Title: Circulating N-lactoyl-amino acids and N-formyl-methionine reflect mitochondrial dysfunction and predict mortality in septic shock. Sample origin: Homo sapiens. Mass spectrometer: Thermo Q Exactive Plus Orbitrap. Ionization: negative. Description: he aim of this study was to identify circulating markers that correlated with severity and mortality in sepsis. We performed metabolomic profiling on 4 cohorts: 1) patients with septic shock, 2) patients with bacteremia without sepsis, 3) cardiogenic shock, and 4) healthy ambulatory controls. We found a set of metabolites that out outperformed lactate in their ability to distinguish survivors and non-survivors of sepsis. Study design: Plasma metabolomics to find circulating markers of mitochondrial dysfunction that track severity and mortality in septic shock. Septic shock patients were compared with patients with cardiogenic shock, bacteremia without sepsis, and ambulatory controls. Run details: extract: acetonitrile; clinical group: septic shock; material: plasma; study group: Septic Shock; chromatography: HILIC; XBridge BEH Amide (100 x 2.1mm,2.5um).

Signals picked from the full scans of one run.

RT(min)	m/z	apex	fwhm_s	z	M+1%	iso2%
5.23	133.014	2.6e5	17	-	-	-
5.23	127.001	2.0e5	17	-	-	-
5.23	252.074	1.9e5	6	-	-	-
5.23	146.025	1.5e5	23	-	-	-
5.23	141.092	1.5e5	6	-	-	-
5.23	287.125	1.5e5	6	-	-	-
5.23	231.049	1.1e5	11	-	-	-
5.23	171.027	1.0e5	9	-	-	-
5.25	389.130	9.3e5	5	-	-	-
5.25	217.108	9.1e5	6	-	-	-
5.25	411.127	8.5e5	5	-	-	-
5.25	329.088	6.6e5	5	-	-	-
5.25	319.067	5.6e5	5	-	-	-
5.25	343.115	4.5e5	12	-	-	-
5.25	302.073	2.9e5	4	-	-	-
5.25	225.088	1.7e5	5	-	-	-
5.27	145.014	1.3e6	6	-	-	-
5.27	256.094	1.1e6	5	-	-	-
5.27	116.929	9.4e5	19	-	-	-
5.27	337.095	9.3e5	15	1	16	-
5.27	101.061	8.9e5	13	-	-	-
5.27	245.043	6.4e5	6	-	-	-
5.27	433.146	5.1e5	6	-	-	-
5.27	287.089	5.0e5	6	-	-	-
5.27	96.021	3.9e5	6	-	-	-
5.27	267.110	3.6e5	4	-	-	-
5.27	172.025	3.2e5	6	-	-	-
5.27	168.981	2.9e5	6	-	-	-
5.27	302.143	2.7e5	9	-	-	-
5.27	336.099	2.6e5	15	-	-	-
5.27	258.987	2.0e5	6	-	-	-
5.27	469.135	1.5e5	5	-	-	-
5.27	116.035	1.1e5	14	-	-	-
5.27	285.134	1.0e5	9	-	-	-
5.28	181.000	8.0e5	5	-	-	-
5.28	249.024	7.7e5	8	-	-	-
5.28	124.015	4.7e5	6	-	-	-
5.28	547.042	4.7e5	5	-	-	-
5.28	426.131	4.7e5	7	-	-	-
5.28	179.137	4.5e5	12	-	-	-
5.28	187.098	4.2e5	7	-	-	-
5.28	266.946	3.8e5	5	-	-	-
5.28	397.116	3.2e5	8	-	-	-
5.28	278.981	3.0e5	7	-	-	-
5.28	96.960	2.9e5	8	-	-	-
5.28	487.147	2.8e5	5	-	-	-
5.28	224.980	2.3e5	6	-	-	-
5.28	372.042	2.2e5	5	-	-	-
5.28	343.053	2.2e5	4	-	-	-
5.28	266.071	2.0e5	6	-	-	-
5.28	112.999	1.9e5	6	-	-	-
5.28	87.020	1.8e5	6	-	-	-
5.28	379.013	1.8e5	5	-	-	-
5.28	373.006	1.4e5	5	-	-	-
5.28	358.115	1.2e5	7	-	-	-
5.28	503.143	1.1e5	6	-	-	-
5.28	384.115	8.3e4	7	-	-	-
5.28	331.027	8.0e4	6	-	-	-
5.28	396.120	7.6e4	6	-	-	-
5.28	138.020	7.4e4	13	-	-	-
5.30	353.090	1.3e6	6	-	-	-
5.30	383.100	1.2e6	6	-	-	-
5.30	413.111	4.2e5	5	-	-	-
5.30	359.110	3.6e5	6	-	-	-
5.30	382.104	3.5e5	5	-	-	-
5.30	305.081	2.9e5	5	-	-	-
5.30	134.895	2.4e5	7	-	-	-
5.30	334.042	2.1e5	5	-	-	-
5.30	283.030	1.9e5	5	-	-	-
5.30	143.108	1.2e5	29	-	-	-
5.30	248.973	1.0e5	33	-	-	-
5.30	244.083	1.0e5	5	-	-	-
5.30	509.163	9.4e4	5	-	-	-
5.30	131.071	9.1e4	6	-	-	-
5.30	351.111	8.7e4	5	-	-	-
5.30	159.066	7.8e4	10	-	-	-
5.30	148.041	6.2e4	11	-	-	-
5.32	278.056	6.7e5	6	-	-	-
5.32	293.069	6.3e5	7	-	-	-
5.32	155.002	6.0e5	18	-	-	-
5.32	293.115	4.9e5	5	-	-	-
5.32	419.141	4.0e5	8	-	-	-
5.32	328.104	3.9e5	8	-	-	-
5.32	252.018	3.9e5	5	-	-	-
5.32	189.003	3.8e5	7	-	-	-
5.32	183.066	3.0e5	5	-	-	-
5.32	325.095	2.5e5	6	-	-	-
5.32	325.041	2.1e5	5	-	-	-
5.32	173.082	1.8e5	6	-	-	-
5.32	165.032	1.7e5	5	-	-	-
5.32	345.104	1.3e5	7	-	-	-
5.32	405.126	1.3e5	5	-	-	-
5.32	122.025	1.2e5	7	-	-	-
5.32	415.184	1.0e5	5	-	-	-
5.32	244.127	9.0e4	9	-	-	-
5.32	213.024	8.2e4	7	-	-	-
5.32	259.119	6.8e4	6	-	-	-
5.34	375.115	9.7e5	6	-	-	-
5.34	101.061	9.3e5	22	1	7	-
5.34	264.055	3.6e5	6	-	-	-
